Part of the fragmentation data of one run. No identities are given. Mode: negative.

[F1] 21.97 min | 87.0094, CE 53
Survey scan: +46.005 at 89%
strong (>30%): 75.4986 74.6257 73.0822

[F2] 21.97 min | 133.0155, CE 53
strong (>30%): 68.9958
medium (5-30%): 91.9915 75.6096 68.5283 52.8512

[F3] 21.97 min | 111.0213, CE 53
strong (>30%): 91.9904 111.0218 67.3225 56.9596 66.5078 58.1451

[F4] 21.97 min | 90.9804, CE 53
strong (>30%): 51.7233

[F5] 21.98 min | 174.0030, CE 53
strong (>30%): 61.9883
medium (5-30%): 91.9920 69.5742 82.2604 162.8044 131.1802

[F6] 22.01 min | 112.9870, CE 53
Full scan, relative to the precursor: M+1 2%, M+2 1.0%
strong (>30%): 68.9958
medium (5-30%): 112.9871

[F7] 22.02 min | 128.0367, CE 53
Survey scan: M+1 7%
strong (>30%): 128.0368
medium (5-30%): 92.5778 87.3241 69.7394 54.0590

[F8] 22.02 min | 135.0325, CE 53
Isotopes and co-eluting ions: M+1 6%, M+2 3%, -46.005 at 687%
strong (>30%): 92.0263 135.0328 65.0145
medium (5-30%): 89.0252 66.0099 91.9920 133.0181

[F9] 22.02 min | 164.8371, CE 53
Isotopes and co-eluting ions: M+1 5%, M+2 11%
strong (>30%): 164.8376 91.9896
medium (5-30%): 78.9596 76.0506

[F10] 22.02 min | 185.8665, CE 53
strong (>30%): 61.9883 139.8744 157.8846
medium (5-30%): 91.9925 57.9756 69.9373 102.0385

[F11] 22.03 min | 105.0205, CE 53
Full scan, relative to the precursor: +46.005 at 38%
strong (>30%): 59.0138
medium (5-30%): 91.9908 102.5761 59.3872 82.7695

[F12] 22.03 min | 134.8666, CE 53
strong (>30%): 92.0261 134.8668 65.0147 89.0250
medium (5-30%): 66.0098 91.9915

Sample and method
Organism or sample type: Mus musculus
Instrument: Thermo Q Exactive Orbitrap
Material: duodenum intestinal content
Time: 4 h after injection
Treatment: vehicle (saline)
Sample: sample source: Intestinal content; chromatography: HILIC; Merck SeQuant ZIC-HILIC (150 x 2.1 mm, 5 µm); treatment group: Vehicle
Data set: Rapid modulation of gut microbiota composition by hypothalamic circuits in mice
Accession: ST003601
